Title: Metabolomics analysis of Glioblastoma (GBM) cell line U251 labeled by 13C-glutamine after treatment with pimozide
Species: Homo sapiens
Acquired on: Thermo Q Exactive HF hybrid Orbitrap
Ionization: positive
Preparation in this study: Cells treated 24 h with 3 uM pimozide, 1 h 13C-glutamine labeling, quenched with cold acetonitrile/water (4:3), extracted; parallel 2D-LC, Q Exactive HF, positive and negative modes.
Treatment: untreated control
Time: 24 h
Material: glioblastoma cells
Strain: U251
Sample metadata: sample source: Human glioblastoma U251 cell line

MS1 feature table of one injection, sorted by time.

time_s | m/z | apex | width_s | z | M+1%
100 | 151.070 | 2.5e5 | 11 | - | -
100 | 99.055 | 2.3e5 | 33 | - | -
100 | 450.018 | 2.2e5 | 4 | - | -
100 | 185.164 | 1.8e5 | 3 | - | -
100 | 354.051 | 1.7e5 | 1 | - | -
100 | 175.119 | 5.7e5 | 2 | - | -
100 | 266.115 | 3.1e5 | 17 | - | -
100 | 213.146 | 2.9e5 | 19 | - | -
100 | 147.076 | 2.6e5 | 3 | - | -
100 | 523.997 | 2.3e5 | 5 | - | -
100 | 133.074 | 2.2e5 | 4 | - | -
100 | 431.994 | 2.1e5 | 1 | - | -
100 | 96.044 | 1.9e5 | 4 | - | -
101 | 86.060 | 4.8e5 | 10 | - | -
101 | 174.075 | 3.2e5 | 11 | - | -
101 | 206.103 | 1.6e5 | 1 | - | -
101 | 101.059 | 1.6e5 | 3 | - | -
101 | 131.081 | 1.6e5 | 3 | - | -
101 | 173.078 | 5.6e5 | 12 | - | -
101 | 172.956 | 3.4e5 | 9 | - | -
101 | 126.022 | 2.9e5 | 18 | - | -
101 | 99.512 | 1.8e5 | 2 | - | -
101 | 89.071 | 1.5e5 | 3 | - | -
101 | 193.008 | 2.7e5 | 2 | - | -
101 | 147.112 | 1.5e5 | 5 | - | -
101 | 159.969 | 1.8e5 | 4 | - | -
101 | 98.984 | 1.5e5 | 5 | - | -
101 | 290.009 | 5.1e5 | 2 | - | -
101 | 311.991 | 2.2e5 | 2 | - | -
101 | 122.071 | 2.5e5 | 20 | - | -
102 | 183.101 | 1.7e5 | 3 | - | -
102 | 379.248 | 1.5e5 | 4 | 2 | 43
102 | 98.060 | 1.6e5 | 4 | - | -
102 | 164.930 | 3.0e5 | 6 | - | -
102 | 126.066 | 1.9e5 | 6 | - | -
102 | 196.057 | 1.6e5 | 3 | - | -
102 | 226.951 | 1.6e5 | 4 | - | -
102 | 357.234 | 1.5e5 | 3 | - | -
102 | 158.964 | 1.9e5 | 15 | - | -
103 | 341.002 | 2.0e5 | 12 | - | -
